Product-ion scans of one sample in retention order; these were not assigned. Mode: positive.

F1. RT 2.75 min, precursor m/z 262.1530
Dominant [>50%]: m/z 246.1203
Intermediate [10-50%]: m/z 186.0977,187.1047,203.1366,232.1035,247.1260,262.1521
Minor [<10%]: m/z 145.0690,146.0671,146.1035,173.0895,188.1125,202.1275,205.0799,206.0888,248.1303

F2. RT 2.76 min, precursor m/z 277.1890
Dominant [>50%]: m/z 179.1130,235.1768
Intermediate [10-50%]: m/z 180.1155,219.1443,236.1799
Minor [<10%]: m/z 107.0527,115.0593,116.0662,117.0730,123.0504,128.0678,129.0738,131.0902,132.9098,133.9171,135.0850,149.9133,150.9203,159.0833,163.0822,201.1308,217.1665

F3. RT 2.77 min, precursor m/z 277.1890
Dominant [>50%]: m/z 179.1127,235.1767
Intermediate [10-50%]: m/z 133.9158,219.1466,236.1811
Minor [<10%]: m/z 91.0584,95.0551,115.0605,117.0738,123.0490,129.0750,131.0914,132.9115,135.0871,143.0904,144.0963,149.9131,159.0867,159.1245,163.0788,180.1176,217.1655

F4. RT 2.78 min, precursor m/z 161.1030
Dominant [>50%]: m/z 91.0583,105.0741,121.0697,131.0543,145.0690,146.0779
Intermediate [10-50%]: m/z 77.0419,102.0503,103.0584,115.0600,117.0744,127.0592,128.0679,129.0695,132.0594,161.1034
Minor [<10%]: m/z 79.0572,92.0615,106.0790,116.0689,123.0406,133.1023

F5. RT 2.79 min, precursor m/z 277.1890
Dominant [>50%]: m/z 179.1125,235.1764
Intermediate [10-50%]: m/z 132.9092,149.9117,167.9207,217.1658,219.1447
Minor [<10%]: m/z 115.0561,119.0897,123.0504,131.0890,133.9168,150.9195,151.9282,159.0857,163.0831,175.1163,180.1205,189.1343,200.9200,218.9222,236.1807

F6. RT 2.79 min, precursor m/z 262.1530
Dominant [>50%]: m/z 246.1201
Intermediate [10-50%]: m/z 186.0964,187.1054,203.1362,232.1052,247.1265,262.1509
Minor [<10%]: m/z 132.0903,145.0703,145.0952,146.0650,146.1016,172.0821,173.0887,188.1127,202.1294,204.1403,205.0753,206.0854,248.1316

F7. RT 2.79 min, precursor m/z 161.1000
Dominant [>50%]: m/z 77.0426,91.0593,105.0742,121.0692,131.0541,145.0709
Intermediate [10-50%]: m/z 103.0574,107.0537,115.0592,116.0668,117.0745,122.0733,127.0571,128.0669,132.0608,133.1016,146.0766,161.1015
Minor [<10%]: m/z 78.0474,79.0607,104.0628,129.0714

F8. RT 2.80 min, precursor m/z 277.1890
Dominant [>50%]: m/z 179.1129,235.1766
Intermediate [10-50%]: m/z 123.0492,132.9086,133.9159,149.9140,150.9189,167.9220,180.1156,219.1448,236.1804
Minor [<10%]: m/z 91.0593,107.0537,117.0735,129.0755,131.0896,151.9264,157.1048,159.0847,163.0818,200.9179,217.1650

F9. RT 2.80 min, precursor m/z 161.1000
Dominant [>50%]: m/z 77.0443,91.0582,103.0568,105.0754,117.0735,121.0697,127.0584,128.0634,131.0517,145.0693
Intermediate [10-50%]: m/z 104.0600,106.0773,115.0588,129.0706,146.0780
Minor [<10%]: m/z 51.0228,79.0882,93.0737,102.0514,122.0754,132.0598,143.0914

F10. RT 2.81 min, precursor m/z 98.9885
Dominant [>50%]: m/z 62.9664,80.9792

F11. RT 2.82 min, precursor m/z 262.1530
Dominant [>50%]: m/z 246.1201
Intermediate [10-50%]: m/z 186.0942,187.1012,203.1370,205.0840,232.1071,247.1275
Minor [<10%]: m/z 105.0746,118.0717,131.0789,133.9133,146.0647,146.1009,161.0956,172.0819,188.1163,201.1317,202.1258,206.0889,219.0898,232.1221,248.1323

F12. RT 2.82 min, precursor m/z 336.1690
Dominant [>50%]: m/z 123.0459,157.0930,170.1027,172.1162,186.0981,187.1042
Intermediate [10-50%]: m/z 91.0584,95.0539,103.0596,107.0535,119.0518,147.0484,156.0844,171.1106,172.0819,173.0847,184.1176,188.1104,200.1139,244.1041
Minor [<10%]: m/z 79.0553,173.1186

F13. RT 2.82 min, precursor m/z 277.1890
Dominant [>50%]: m/z 132.9080,133.9161,149.9123,150.9197,179.1151,235.1754
Intermediate [10-50%]: m/z 91.0549,107.0453,110.0723,123.0551,129.0760,134.9166,151.9246,165.1054,167.9211,169.9344,173.0559,180.1268,201.0505,217.1735,218.9262,219.1401

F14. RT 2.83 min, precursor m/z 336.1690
Dominant [>50%]: m/z 157.0937,170.1013,172.1178
Intermediate [10-50%]: m/z 119.0536,123.0482,128.0658,147.0479,156.0878,171.1071,173.1212,184.1160,186.0977,187.1051,200.1157,228.1109
Minor [<10%]: m/z 144.0846,154.0806,188.1058,212.1198,214.0937,226.0919,276.9029

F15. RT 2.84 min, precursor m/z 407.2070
Dominant [>50%]: m/z 259.1517
Intermediate [10-50%]: m/z 103.0594,107.0556,111.0962,123.0966,124.1015,131.0612,167.0858,168.0927,258.1376,260.1602,338.8654,407.2035
Minor [<10%]: m/z 104.0577,104.0670,131.0499,156.0817,173.1225,234.1560,261.1520,271.1487,340.8754

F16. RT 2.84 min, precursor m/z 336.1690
Dominant [>50%]: m/z 119.0534,123.0484,156.0854,157.0941,170.1016,172.1181
Intermediate [10-50%]: m/z 77.0426,91.0589,95.0535,103.0575,107.0535,147.0482,158.0961,171.1094,173.1226,184.1195,186.0976,187.1079
Minor [<10%]: m/z 168.0834,173.0891,197.0910,276.9077

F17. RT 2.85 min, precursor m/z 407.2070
Dominant [>50%]: m/z 103.0580,111.0971,259.1525,407.2081
Intermediate [10-50%]: m/z 107.0533,123.0950,124.1040,131.0558,131.0900,167.0892,168.0945,169.0972,338.8570,356.8708
Minor [<10%]: m/z 77.0432,133.0808,222.0368,232.1342,259.2113,260.1460,295.1536,319.1298

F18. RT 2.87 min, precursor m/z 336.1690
Dominant [>50%]: m/z 123.0483,172.1176
Intermediate [10-50%]: m/z 91.0581,95.0535,103.0563,107.0536,119.0534,147.0508,156.0862,157.0947,170.1024,171.1089,184.1180
Minor [<10%]: m/z 77.0410,155.0878,158.0986,168.0848,169.0967,173.1219,197.0906,228.1087,276.9019

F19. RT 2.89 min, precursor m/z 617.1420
Dominant [>50%]: m/z 237.0845
Intermediate [10-50%]: m/z 136.0777,149.0311,164.1842,169.0924,171.0550,193.0575,215.0440,238.0922,239.0802,246.1399,247.1331,265.1980,341.0780
Minor [<10%]: m/z 169.0514,180.1558,226.1287,230.1145,412.1998,447.9083,543.3330,547.7334

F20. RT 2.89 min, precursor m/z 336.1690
Dominant [>50%]: m/z 95.0542,119.0546,123.0496,157.0941,170.1014,172.1177
Intermediate [10-50%]: m/z 91.0570,107.0518,129.0715,147.0499,155.0914,156.0876,158.1027,171.1087,172.0876,173.1255,184.1185,258.9066,276.9113
Minor [<10%]: m/z 103.0575,147.1227,185.1179

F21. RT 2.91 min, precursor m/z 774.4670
Dominant [>50%]: m/z 84.0496,102.0611,140.1124,185.1342
Intermediate [10-50%]: m/z 70.0693,86.0996,115.0932,141.1143,167.1290,185.1645,198.1278,226.1265,247.1113,414.2262,432.2735,512.2866,532.2927,567.2982,575.8334,576.3192,676.4279,710.3710

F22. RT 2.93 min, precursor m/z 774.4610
Dominant [>50%]: m/z 84.0490,102.0578,140.1117,185.1346
Intermediate [10-50%]: m/z 70.0702,115.0897,141.1133,226.1259,268.2764,296.1681,432.2703,494.3799,532.2820,532.7888,545.3273,575.8123,661.3651,708.4125,724.9363,725.3457,725.4310,763.3440

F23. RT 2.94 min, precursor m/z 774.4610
Dominant [>50%]: m/z 102.0595,140.1100,185.1362
Intermediate [10-50%]: m/z 70.0682,84.0498,86.0968,115.0908,136.0844,209.1033,296.1674,334.1856,432.2671,448.2902,532.2871,545.3628,548.3702,574.3450,604.4167,667.8812,670.3078,709.8834,720.4131

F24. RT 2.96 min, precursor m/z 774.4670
Dominant [>50%]: m/z 102.0581,185.1340
Intermediate [10-50%]: m/z 70.0713,84.0500,86.0981,136.0793,140.1106,186.1453,253.1502,432.2621,434.2905,483.2522,491.2234,531.3250,531.7689,532.7966,556.2802,575.8063,603.8491,661.4015,680.3087,769.4362

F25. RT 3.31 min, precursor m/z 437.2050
Dominant [>50%]: m/z 437.2037
Intermediate [10-50%]: m/z 299.2675
Minor [<10%]: m/z 71.0899,85.1004,85.1092,95.0905,107.0908,109.1037,111.1277,123.1250,136.1054,150.1035,179.0526,184.1168,188.1189,207.1909,243.2359,268.2710,280.2095,303.1319,317.2657,338.8263

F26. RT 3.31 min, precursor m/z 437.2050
Dominant [>50%]: m/z 437.2053
Intermediate [10-50%]: m/z 268.2740,299.2679
Minor [<10%]: m/z 67.0590,69.0770,81.0732,85.1015,95.0910,98.9883,109.0956,109.1032,137.1480,155.0150,163.0903,163.1263,191.0941,246.1152,276.2803,278.2552,300.2776,303.1313,317.2634

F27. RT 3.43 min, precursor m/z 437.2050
Dominant [>50%]: m/z 437.2045
Intermediate [10-50%]: m/z 303.1199
Minor [<10%]: m/z 162.0625,168.0882,182.0988,185.1212,188.0988,197.8462,197.9537,203.1036,211.1524,243.2481,258.1675,261.1277,263.1227,298.1691,299.2697,303.1450,304.1864,378.8413,380.1526,391.2052

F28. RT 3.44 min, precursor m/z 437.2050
Dominant [>50%]: m/z 437.2035
Intermediate [10-50%]: m/z 299.2624
Minor [<10%]: m/z 97.0755,118.0800,119.0535,134.1032,176.0800,190.1619,194.0234,223.1274,239.0997,240.1477,242.0903,247.1408,259.1428,268.2706,275.8594,303.1184,358.7186,358.8281,366.3007,408.1792

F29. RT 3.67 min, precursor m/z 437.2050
Dominant [>50%]: m/z 437.2111
Intermediate [10-50%]: m/z 123.0484,203.0950,230.1038
Minor [<10%]: m/z 96.0851,108.0840,119.0547,123.0684,140.9866,157.1060,165.0597,182.1119,194.9624,200.1162,248.1105,286.1537,297.1081,303.1128,303.1254,303.1375,331.8322,348.1842

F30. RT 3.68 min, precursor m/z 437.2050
Dominant [>50%]: m/z 437.2068
Intermediate [10-50%]: m/z 106.0790,203.0902,230.0994
Minor [<10%]: m/z 111.0854,134.0615,147.0422,185.1082,195.1214,195.9799,210.1428,227.1060,229.0242,237.1178,248.0995,261.1606,272.2163,273.1898,288.1778,294.1448,310.1637,358.3004

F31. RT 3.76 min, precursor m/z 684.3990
Dominant [>50%]: m/z 184.1181,281.1734
Intermediate [10-50%]: m/z 229.1619,282.1761
Minor [<10%]: m/z 70.0677,185.1208,309.1703,428.2367,456.2407

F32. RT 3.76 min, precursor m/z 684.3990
Dominant [>50%]: m/z 184.1179,281.1734
Intermediate [10-50%]: m/z 229.1626,282.1771
Minor [<10%]: m/z 70.0684,182.1020,185.1230,309.1670,428.2521,429.2490,456.2402,457.2383

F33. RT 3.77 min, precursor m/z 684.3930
Dominant [>50%]: m/z 184.1189,281.1728
Intermediate [10-50%]: m/z 229.1601,282.1770
Minor [<10%]: m/z 70.0693,185.1209,309.1736,428.2444,456.2363,457.2392

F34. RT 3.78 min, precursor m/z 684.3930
Dominant [>50%]: m/z 184.1187,281.1729
Intermediate [10-50%]: m/z 229.1616,282.1761,428.2410
Minor [<10%]: m/z 70.0697,183.1546,185.1219,230.1637,309.1664,456.2452

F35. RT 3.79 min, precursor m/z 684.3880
Dominant [>50%]: m/z 184.1172,281.1730
Intermediate [10-50%]: m/z 229.1654,282.1780
Minor [<10%]: m/z 70.0689,183.1534,185.1242,230.1573,309.1665,428.2460,456.2278

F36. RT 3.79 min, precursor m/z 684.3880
Dominant [>50%]: m/z 281.1726
Intermediate [10-50%]: m/z 184.1187,229.1630
Minor [<10%]: m/z 70.0686,131.0911,185.1211,282.1753,309.1702,428.2418,429.2439,456.2388

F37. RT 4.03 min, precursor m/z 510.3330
Dominant [>50%]: m/z 114.0952
Intermediate [10-50%]: m/z 115.0999,299.2672
Minor [<10%]: m/z 81.1100,100.0787,109.1051,132.1037,145.1275,151.1541,183.1696,195.0937,243.2433,286.1010,300.2687,342.1861,408.7805,456.8222

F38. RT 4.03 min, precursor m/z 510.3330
Dominant [>50%]: m/z 114.0950
Intermediate [10-50%]: m/z 95.0889,115.0995,299.2670
Minor [<10%]: m/z 69.0752,86.0653,86.1022,99.0696,109.1031,145.1130,177.1694,191.0889,198.0645,212.1302,232.0707,250.0705,279.1948,283.1631,344.1565,357.8608,359.1465,382.0940

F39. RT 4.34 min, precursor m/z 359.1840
Dominant [>50%]: m/z 118.0702,146.0648,157.0945,172.1187
Intermediate [10-50%]: m/z 91.0572,130.0690,142.0705,143.0768,144.0856,156.0889,170.0674,184.1190,188.0784
Minor [<10%]: m/z 115.0604,119.0733,127.0587,147.0666,156.0768,158.0973,173.1217,185.1198,230.1266

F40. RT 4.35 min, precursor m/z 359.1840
Dominant [>50%]: m/z 118.0699,146.0649,172.1183
Intermediate [10-50%]: m/z 91.0592,115.0576,130.0709,143.0791,144.0855,156.0870,157.0938,173.1207,184.1183,188.0778
Minor [<10%]: m/z 117.0720,119.0739,131.0733,142.0708,147.0695,158.0959,170.0666,170.1019,185.1203

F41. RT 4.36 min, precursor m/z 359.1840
Dominant [>50%]: m/z 118.0696,146.0650,157.0940,172.1180,184.1187
Intermediate [10-50%]: m/z 91.0579,130.0696,142.0750,143.0792,144.0856,156.0858,170.0661,188.0769
Minor [<10%]: m/z 115.0589,117.0606,117.0762,119.0718,145.0855,147.0691,170.1012,171.1052,185.1196

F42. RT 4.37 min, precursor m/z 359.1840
Dominant [>50%]: m/z 118.0697,146.0652,157.0945,172.1181,184.1176
Intermediate [10-50%]: m/z 91.0582,130.0703,142.0685,143.0789,144.0855,155.0908,156.0867,170.0663,173.1191
Minor [<10%]: m/z 115.0586,117.0787,119.0722,127.0574,147.0676,158.0944,185.1232,188.0769

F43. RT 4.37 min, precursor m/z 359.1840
Dominant [>50%]: m/z 118.0699,146.0659,172.1182
Intermediate [10-50%]: m/z 91.0580,130.0703,143.0800,144.0867,157.0945,170.0682,173.1228,184.1178,188.0783
Minor [<10%]: m/z 115.0584,117.0778,119.0752,127.0606,142.0689,147.0696,156.0881,158.0919,170.1069,286.1644

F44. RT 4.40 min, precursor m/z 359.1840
Dominant [>50%]: m/z 118.0697,146.0651,172.1164,184.1185
Intermediate [10-50%]: m/z 91.0582,115.0582,119.0749,130.0706,143.0777,144.0867,157.0936,188.0758
Minor [<10%]: m/z 117.0708,127.0557,142.0822,146.0905,147.0712,155.0864,156.0888,170.0670,216.1472,221.1230

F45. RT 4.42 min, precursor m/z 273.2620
Dominant [>50%]: m/z 230.2546
Intermediate [10-50%]: m/z 85.1042,148.9107,151.9107,212.2452,231.2651,255.2570,256.2545
Minor [<10%]: m/z 57.0725,71.0912,97.0814,101.0380,103.0630,118.0707,122.9820,130.9150,131.9158,132.9112,133.0226,144.0892,151.0643,179.1073

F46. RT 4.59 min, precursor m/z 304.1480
Dominant [>50%]: m/z 170.1021,171.1096
Intermediate [10-50%]: m/z 87.0289,88.0755,127.0494,133.0361,156.0851,157.0907,167.0898,172.1170,182.1010,184.1165,194.0963,196.1180,197.1236,210.1344
Minor [<10%]: m/z 128.0685,143.0867,152.0717,153.0744,195.1094,256.1346

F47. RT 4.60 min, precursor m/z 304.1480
Dominant [>50%]: m/z 156.0840,170.1011,171.1075
Intermediate [10-50%]: m/z 157.0928,172.1169,184.1150,195.1120,210.1252,229.1517
Minor [<10%]: m/z 122.0695,128.0686,129.0748,132.0913,133.0348,154.0726,167.0992,168.0830,181.0917,210.1443,210.8881,211.1432,241.1140

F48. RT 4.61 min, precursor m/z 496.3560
Dominant [>50%]: m/z 104.1113,184.0791
Intermediate [10-50%]: m/z 86.1013,125.0046
Minor [<10%]: m/z 98.9877,105.0682,105.1104,112.0830,124.0780,146.0826,166.0710,167.0641,185.0839,264.2263,266.2614

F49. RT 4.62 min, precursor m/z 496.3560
Dominant [>50%]: m/z 104.1106,125.0050,184.0796
Intermediate [10-50%]: m/z 86.0999
Minor [<10%]: m/z 98.9877,105.1162,166.0709,185.0832,212.2397,266.2555,284.2613,313.2814,327.3069

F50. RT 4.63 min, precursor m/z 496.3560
Dominant [>50%]: m/z 104.1112,184.0799
Intermediate [10-50%]: m/z 86.1003,125.0037
Minor [<10%]: m/z 71.0788,87.1018,98.9841,105.1111,140.1093,166.0703,185.0807,266.2520,268.2768,313.2740,327.3080

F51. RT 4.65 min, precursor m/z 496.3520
Dominant [>50%]: m/z 104.1108,184.0807
Intermediate [10-50%]: m/z 86.1004,125.0046
Minor [<10%]: m/z 71.0764,140.1097,166.0697,184.1634,185.0846,266.2578,267.2596,313.2885

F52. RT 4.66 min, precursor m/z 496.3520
Dominant [>50%]: m/z 104.1123,184.0799
Intermediate [10-50%]: m/z 86.1002,125.0048,185.0808
Minor [<10%]: m/z 71.0775,98.9887,166.0700,266.2490,284.2656,313.2891

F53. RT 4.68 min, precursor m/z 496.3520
Dominant [>50%]: m/z 184.0792
Intermediate [10-50%]: m/z 86.1011,104.1113,125.0030
Minor [<10%]: m/z 71.0769,87.1019,98.9891,105.1136,166.0669,185.0783,284.2649,313.2811

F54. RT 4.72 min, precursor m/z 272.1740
Dominant [>50%]: m/z 108.0858
Intermediate [10-50%]: m/z 79.0577,91.0586,94.0710,96.0861,103.0585,123.1087,124.1159
Minor [<10%]: m/z 77.0433,105.0716,107.0547,120.0917,121.0953,122.0993,134.0670,152.0761,166.0842,180.1090,196.1261,197.1252,199.1351,243.1276

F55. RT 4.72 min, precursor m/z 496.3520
Dominant [>50%]: m/z 104.1108,184.0794
Intermediate [10-50%]: m/z 86.1015,125.0050
Minor [<10%]: m/z 71.0742,87.1006,87.1086,105.1119,166.0669,185.0757

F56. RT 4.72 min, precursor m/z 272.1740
Dominant [>50%]: m/z 108.0853
Intermediate [10-50%]: m/z 79.0592,91.0579,94.0676,96.0840,103.0600,105.0751,109.0895,122.1007,123.1081,124.1169,136.1173,152.0766,196.1171,197.1244
Minor [<10%]: m/z 95.0722,106.0728,107.0746,131.0545,134.0651,166.0935,167.0710

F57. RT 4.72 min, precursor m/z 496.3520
Dominant [>50%]: m/z 104.1112,184.0799
Intermediate [10-50%]: m/z 86.0994,125.0064,166.0707
Minor [<10%]: m/z 96.0920,98.9875,105.1150,185.0786,186.0800,208.1159,212.2426,258.1172,266.2509,280.8733,313.2906,359.3071

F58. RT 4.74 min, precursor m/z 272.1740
Dominant [>50%]: m/z 108.0850
Intermediate [10-50%]: m/z 79.0587,91.0586,94.0697,95.0764,96.0836,103.0594,109.0852,123.1088,124.1184,166.0928,196.1198,272.1767
Minor [<10%]: m/z 77.0421,93.0636,106.0714,107.0560,122.0993,148.0820,152.0724,153.0842,211.1343

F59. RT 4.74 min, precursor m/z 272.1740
Dominant [>50%]: m/z 108.0842
Intermediate [10-50%]: m/z 79.0569,91.0598,96.0838,103.0590,109.0885,121.0901,123.1077,196.1208
Minor [<10%]: m/z 77.0415,93.0601,94.0680,95.0768,107.0546,120.0847,122.1018,124.1162,136.1180,152.0792,166.0915,182.1074,197.1252

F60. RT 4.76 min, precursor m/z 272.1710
Dominant [>50%]: m/z 108.0852
Intermediate [10-50%]: m/z 77.0408,91.0590,95.0759,96.0860,103.0578,107.0558,122.0985,123.1070,136.1190,180.1054,182.1032,197.1253
Minor [<10%]: m/z 81.0723,115.0578,130.9135,150.9195,167.0701,178.0860,226.1715,243.1193,258.1253

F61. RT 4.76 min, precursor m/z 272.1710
Dominant [>50%]: m/z 108.0854
Intermediate [10-50%]: m/z 79.0585,91.0583,92.0601,94.0668,96.0854,103.0561,105.0750,107.0503,109.0892,121.0946,122.0999,123.1107,124.1157,136.1207,140.0554,152.0721,166.0891,167.0710,180.1072,260.1306
Minor [<10%]: m/z 107.0791

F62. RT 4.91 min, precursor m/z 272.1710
Dominant [>50%]: m/z 170.1017,171.1095
Intermediate [10-50%]: m/z 156.0870,157.0926,172.1141,184.1188
Minor [<10%]: m/z 91.0605,94.0713,108.0795,131.9224,142.0815,146.0614,155.0942,158.0970,160.1214,168.0789,210.1387,211.1458,215.1913,224.1449,226.1623,272.1705

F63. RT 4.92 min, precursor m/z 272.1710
Dominant [>50%]: m/z 170.1024,171.1097
Intermediate [10-50%]: m/z 155.0937,156.0864,157.0927,172.1185
Minor [<10%]: m/z 93.0563,103.0553,108.0829,118.1303,128.0643,129.0690,143.0734,150.9209,169.0900,173.1087,181.0957,184.1188,185.1220,196.1189,212.1539,227.1819
